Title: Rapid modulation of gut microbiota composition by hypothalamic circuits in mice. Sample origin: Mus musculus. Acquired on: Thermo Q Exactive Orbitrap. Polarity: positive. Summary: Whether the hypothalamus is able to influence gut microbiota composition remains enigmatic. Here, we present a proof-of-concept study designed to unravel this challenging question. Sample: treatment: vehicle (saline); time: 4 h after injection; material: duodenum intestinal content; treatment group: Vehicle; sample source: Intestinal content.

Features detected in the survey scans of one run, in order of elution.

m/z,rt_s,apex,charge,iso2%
132.077,584,1.1e5,-,-
125.071,584,9.6e4,-,-
218.139,584,8.9e4,-,-
84.044,584,8.2e4,-,-
156.102,584,6.1e4,-,-
488.250,587,1.2e6,1,-
82.048,587,9.4e5,-,-
212.103,587,7.9e5,-,-
304.186,587,6.8e5,1,-
387.223,587,5.1e5,-,-
182.985,587,5.0e5,-,-
272.160,587,4.3e5,-,-
456.281,587,4.2e5,1,-
148.060,587,4.0e5,-,-
187.108,587,2.3e5,-,-
139.050,587,2.3e5,-,-
173.128,587,2.0e5,-,-
79.042,587,1.7e5,-,-
531.311,587,1.5e5,-,-
348.158,587,1.3e5,-,-
409.244,587,1.3e5,-,-
127.087,587,1.3e5,-,-
168.077,587,9.2e4,-,-
401.239,587,8.3e4,-,-
98.060,587,8.2e4,-,-
83.067,587,7.7e4,-,-
93.045,587,6.4e4,-,-
290.171,590,1.4e6,-,-
261.144,590,1.3e6,-,-
262.128,590,1.2e6,-,-
144.982,590,1.0e6,-,-
281.149,590,7.7e5,-,-
141.066,590,6.5e5,-,-
332.181,590,5.0e5,-,-
334.197,590,4.1e5,-,-
142.123,590,4.0e5,-,-
122.027,590,3.9e5,-,-
430.265,590,2.0e5,-,-
413.239,590,1.8e5,-,-
196.061,590,1.5e5,-,-
527.318,590,1.1e5,-,-
502.286,590,1.1e5,-,-
487.287,590,9.2e4,-,-
245.161,593,1.1e6,-,-
168.065,593,1.0e6,-,-
501.303,593,8.5e5,-,-
180.087,593,2.7e5,-,-
144.081,593,1.7e5,-,-
324.155,596,3.2e5,-,-
83.081,596,2.5e5,-,-
82.042,596,1.9e5,-,-
146.980,600,4.5e5,-,-
520.508,600,4.2e5,-,-
156.042,603,8.3e5,-,-
73.088,603,2.8e5,-,-
133.099,606,5.9e5,-,-
231.145,606,3.7e5,-,-
417.233,606,2.2e5,-,-
233.149,609,6.1e5,-,-
75.076,612,1.4e6,-,-
160.097,612,5.0e5,-,-
157.097,612,4.5e5,-,-
302.170,612,2.9e5,-,-
402.234,612,2.9e5,-,-
246.145,615,1.2e6,-,-
76.076,615,1.2e6,-,-
132.106,615,9.9e5,-,-
126.055,615,8.7e5,-,-
161.092,615,5.8e5,-,-
220.133,615,3.5e5,-,-
361.208,615,3.1e5,-,-
758.568,615,3.0e5,-,-
204.105,615,2.1e5,-,-
102.066,615,1.8e5,-,-
786.600,615,1.5e5,-,-
347.192,618,3.0e5,-,-
164.092,618,2.0e5,-,-
79.990,621,1.4e6,-,-
219.134,621,1.1e6,-,-
141.066,621,7.9e5,-,-
83.063,621,6.3e5,-,-
172.133,621,6.0e5,-,-
88.076,621,5.8e5,-,-
110.060,621,5.3e5,-,-
112.076,621,5.3e5,-,-
116.107,621,5.1e5,-,-
247.129,621,5.0e5,-,-
88.112,621,4.6e5,-,-
156.102,621,4.2e5,-,-
176.092,621,3.9e5,-,-
104.042,621,3.8e5,-,-
123.097,621,3.6e5,-,-
391.218,621,3.1e5,-,-
387.223,621,2.9e5,-,-
96.044,621,2.9e5,-,-
318.166,621,2.6e5,-,-
190.107,621,2.4e5,-,-
170.118,621,2.3e5,-,-
310.140,621,1.9e5,-,-
80.049,621,1.9e5,-,-
176.128,621,1.8e5,-,-
306.279,621,1.7e5,-,-
334.140,621,1.6e5,-,-
123.085,621,1.6e5,-,-
131.162,621,1.5e5,-,-
444.245,621,1.5e5,-,-
205.181,621,1.3e5,-,-
217.126,621,8.6e4,-,-
74.096,625,1.7e6,1,-
156.072,625,1.5e6,-,-
234.149,625,9.8e5,-,-
186.149,625,9.3e5,-,-
74.060,625,7.8e5,-,-
184.133,625,7.5e5,-,-
133.032,625,7.0e5,-,-
79.029,625,7.0e5,-,-
138.116,625,6.0e5,-,-
218.121,625,5.2e5,-,-
320.181,625,4.9e5,-,-
77.091,625,3.4e5,-,-
92.110,625,3.3e5,-,-
171.149,625,2.5e5,-,-
132.111,625,2.2e5,-,-
204.123,625,2.2e5,-,-
83.065,625,2.0e5,-,-
81.987,625,2.0e5,-,-
196.133,625,1.8e5,-,-
180.102,625,1.7e5,-,-
207.182,625,1.2e5,-,-
373.208,625,1.2e5,-,-
106.052,625,1.2e5,-,-
145.134,625,1.1e5,-,-
155.118,625,1.1e5,-,-
140.082,625,1.0e5,-,-
93.045,625,1.0e5,-,-
130.109,625,9.9e4,-,-
348.310,625,8.6e4,-,-
162.167,628,1.8e6,-,-
262.128,628,1.6e6,-,-
105.042,628,1.4e6,-,-
111.044,628,1.3e6,-,-
132.097,628,9.7e5,-,-
103.039,628,9.4e5,-,-
122.027,628,8.2e5,-,-
575.282,628,7.9e5,-,-
67.042,628,7.6e5,-,-
94.053,628,7.0e5,-,-
357.249,628,5.6e5,-,-
184.094,628,5.2e5,-,-
276.155,628,5.1e5,-,-
134.081,628,4.9e5,-,-
303.166,628,4.7e5,-,-
102.091,628,4.6e5,-,-
357.213,628,3.8e5,-,-
152.054,628,3.6e5,-,-
66.034,628,3.4e5,-,-
317.181,628,3.0e5,-,-
132.142,628,3.0e5,-,-
120.056,628,3.0e5,-,-
173.129,628,2.5e5,-,-
533.325,628,1.9e5,-,-
230.117,628,1.9e5,-,-
182.117,628,1.5e5,-,-
156.138,628,1.5e5,-,-
225.098,628,1.5e5,-,-
329.181,628,1.4e5,-,-
343.197,628,1.3e5,-,-
67.029,628,1.3e5,-,-
92.003,628,1.1e5,-,-
68.050,628,1.1e5,-,-
138.122,628,1.0e5,-,-
100.112,628,8.8e4,-,-
82.048,631,1.0e6,1,-
162.169,631,1.0e6,-,-
142.117,631,3.0e5,-,-
132.144,631,1.9e5,-,-
108.057,631,1.6e5,-,-
152.065,631,1.5e5,-,-
353.324,631,1.4e5,-,-
432.244,631,1.3e5,-,-
331.197,634,2.3e5,-,-
62.060,637,1.2e6,-,-
202.066,637,6.7e5,-,-
139.915,637,1.6e5,-,-
298.116,637,1.1e5,-,-
112.896,641,1.3e6,-,-
80.009,641,6.5e5,-,-
114.893,641,3.7e5,-,-
280.818,641,2.6e5,-,-
196.857,641,2.4e5,-,-
284.029,641,2.3e5,-,-
190.912,641,2.0e5,-,-
282.816,641,1.9e5,-,-
219.026,641,1.6e5,-,-
106.951,641,1.4e5,-,-
364.779,641,1.0e5,-,-
198.854,641,9.8e4,-,-
542.731,644,1.6e6,-,-
460.768,644,1.3e6,-,-
216.123,644,1.1e6,-,-
80.987,644,9.7e5,-,-
544.729,644,7.8e5,-,-
626.693,644,6.2e5,-,-
205.118,644,5.7e5,-,-
210.882,644,5.3e5,-,-
294.843,644,5.1e5,-,-
710.655,644,4.8e5,-,-
126.921,644,4.5e5,-,-
628.691,644,4.1e5,-,-
121.016,644,4.1e5,-,-
136.940,644,3.7e5,-,-
220.901,644,3.5e5,-,-
208.014,644,3.3e5,-,-
150.076,644,2.7e5,-,-
712.653,644,2.6e5,-,-
378.804,644,2.5e5,-,-
462.766,644,2.0e5,-,-
794.614,644,2.0e5,-,-
168.930,644,1.9e5,-,-
191.982,644,1.7e5,-,-
546.728,644,1.5e5,-,-
221.133,644,1.5e5,-,-
304.863,644,1.5e5,-,-
232.118,644,1.4e5,-,-
358.834,644,1.2e5,-,-
129.068,644,1.1e5,-,-
154.026,644,1.0e5,-,-
105.070,644,9.2e4,-,-
81.968,644,6.6e4,-,-
187.108,647,1.3e6,-,-
80.009,647,5.8e5,-,-
175.108,647,3.6e5,-,-
79.984,647,1.3e5,-,-
79.995,647,1.3e5,-,-
393.240,647,1.3e5,-,-
82.008,647,7.2e4,-,-
79.993,650,1.2e6,-,-
79.993,650,6.3e5,-,-
147.078,650,4.8e5,-,-
152.022,650,3.8e5,-,-
130.123,650,2.0e5,-,-
176.092,650,1.5e5,-,-
236.149,650,1.4e5,-,-
82.985,650,1.2e5,-,-
234.133,650,1.0e5,-,-
430.229,650,7.1e4,-,-
86.096,653,1.8e6,-,-
152.071,653,5.2e5,-,-
232.154,653,3.3e5,-,-
218.139,653,3.0e5,-,-
214.144,653,2.5e5,-,-
200.128,653,2.5e5,-,-
359.203,653,2.4e5,-,-
306.165,653,2.3e5,-,-
146.165,653,2.0e5,-,-
206.102,653,1.6e5,-,-
112.047,653,1.5e5,-,-
266.138,653,1.1e5,-,-
140.070,653,9.7e4,-,-
116.038,653,9.4e4,-,-
250.110,653,7.5e4,-,-
103.087,656,1.7e6,-,-
189.123,656,1.6e6,1,-
157.097,656,7.5e5,-,-
67.042,656,5.8e5,-,-
128.107,656,4.6e5,-,-
75.057,656,7.7e4,-,-
82.053,656,7.5e4,-,-
148.137,656,7.2e4,-,-
168.077,656,6.9e4,-,-
148.004,660,1.6e6,-,-
198.087,660,1.3e6,-,-
121.065,660,6.9e5,-,-
188.103,660,6.3e5,-,-
275.160,660,2.6e5,-,-
284.160,660,1.5e5,-,-
147.113,663,1.1e6,-,-
142.123,663,1.1e6,-,-
83.058,663,5.3e5,-,-
126.091,663,3.9e5,-,-
198.112,663,1.5e5,-,-
245.186,666,1.8e6,-,-
365.105,666,1.4e6,-,-
432.171,666,1.2e6,-,-
215.139,666,1.1e6,1,-
176.107,666,1.0e6,1,-
388.219,666,8.8e5,-,-
136.062,666,8.5e5,-,-
215.069,666,7.2e5,-,-
192.102,666,7.1e5,1,-
402.234,666,7.0e5,-,-
219.134,666,7.0e5,-,-
203.139,666,6.0e5,-,-
485.271,666,5.9e5,-,-
347.192,666,5.1e5,-,-
89.071,666,4.3e5,-,-
160.079,666,3.9e5,-,-
432.245,666,3.6e5,-,-
117.066,666,3.3e5,-,-
368.228,666,2.1e5,-,-
206.117,666,2.0e5,-,-
616.308,666,1.8e5,-,-
188.092,666,1.8e5,-,-
157.108,666,1.5e5,-,-
135.091,666,1.3e5,-,-
190.090,666,1.1e5,-,-
354.336,666,1.1e5,-,-
153.066,666,1.0e5,-,-
70.065,669,1.2e6,-,-
144.066,669,9.2e5,-,-
90.048,669,5.7e5,-,-
90.068,669,5.5e5,-,-
75.057,669,3.7e5,-,-
175.123,669,3.6e5,-,-
124.073,669,3.6e5,-,-
90.046,669,3.4e5,-,-
107.065,669,3.1e5,-,-
758.568,669,2.7e5,1,-
114.055,669,2.3e5,-,-
139.087,669,2.2e5,-,-
333.176,669,2.2e5,-,-
276.155,669,1.7e5,-,-
104.053,669,1.3e5,-,-
111.044,673,1.9e6,-,-
145.097,673,1.2e6,-,-
176.113,673,1.2e6,-,-
158.117,673,8.5e5,-,-
127.087,673,7.9e5,-,-
239.102,673,7.8e5,-,-
86.060,673,7.4e5,-,-
125.071,673,7.1e5,-,-
199.108,673,5.8e5,-,-
197.128,673,4.4e5,-,-
142.086,673,4.3e5,-,-
109.076,673,3.7e5,-,-
141.102,673,3.2e5,-,-
243.170,673,2.8e5,-,-
160.097,673,2.8e5,-,-
172.097,673,2.6e5,-,-
163.079,673,2.5e5,-,-
83.049,673,2.3e5,-,-
149.071,673,2.3e5,-,-
97.076,673,2.3e5,-,-
112.089,673,2.2e5,-,-
185.092,673,2.1e5,-,-
113.071,673,2.0e5,-,-
165.089,673,2.0e5,-,-
112.051,673,1.6e5,-,-
329.324,673,1.2e5,-,-
185.129,673,1.0e5,-,-
184.073,673,1.0e5,-,-
200.092,673,1.0e5,-,-
73.076,673,9.9e4,-,-
138.091,676,1.8e6,-,-
121.065,676,1.1e6,-,-
147.078,676,7.6e5,-,-
201.123,676,5.8e5,-,-
285.128,676,5.0e5,-,-
123.091,676,4.8e5,-,-
144.081,676,2.7e5,-,-
129.102,676,2.6e5,-,-
169.097,676,2.1e5,-,-
181.090,676,1.8e5,-,-
129.105,676,1.7e5,-,-
288.155,676,1.0e5,-,-
132.085,679,1.5e6,-,-
132.086,679,1.3e6,-,-
87.079,679,1.1e6,-,-
72.055,679,9.6e5,-,-
360.149,679,8.0e5,-,-
132.058,679,5.9e5,-,-
132.094,679,5.5e5,-,-
249.155,679,5.5e5,-,-
215.102,679,3.7e5,-,-
374.203,679,2.7e5,-,-
183.113,679,2.3e5,-,-
181.097,679,2.2e5,-,-
155.081,679,1.8e5,-,-
191.118,679,1.6e5,-,-
229.118,679,1.4e5,-,-
440.337,679,1.3e5,-,-
171.113,679,1.3e5,-,-
348.310,679,1.0e5,-,-
175.107,682,1.1e6,-,-
83.063,682,4.6e5,-,-
182.985,682,3.0e5,-,-
148.042,682,2.3e5,-,-
83.080,682,2.1e5,-,-
204.134,682,2.0e5,-,-
227.139,682,1.9e5,-,-
190.107,685,5.1e5,-,-
188.128,685,3.0e5,-,-
146.117,685,1.4e5,-,-
231.170,685,1.3e5,-,-
144.048,688,1.4e6,1,-
156.964,688,4.5e5,-,-
176.041,688,3.0e5,-,-
260.011,691,1.6e6,-,-
417.968,691,1.5e6,-,-
64.018,691,1.2e6,1,-
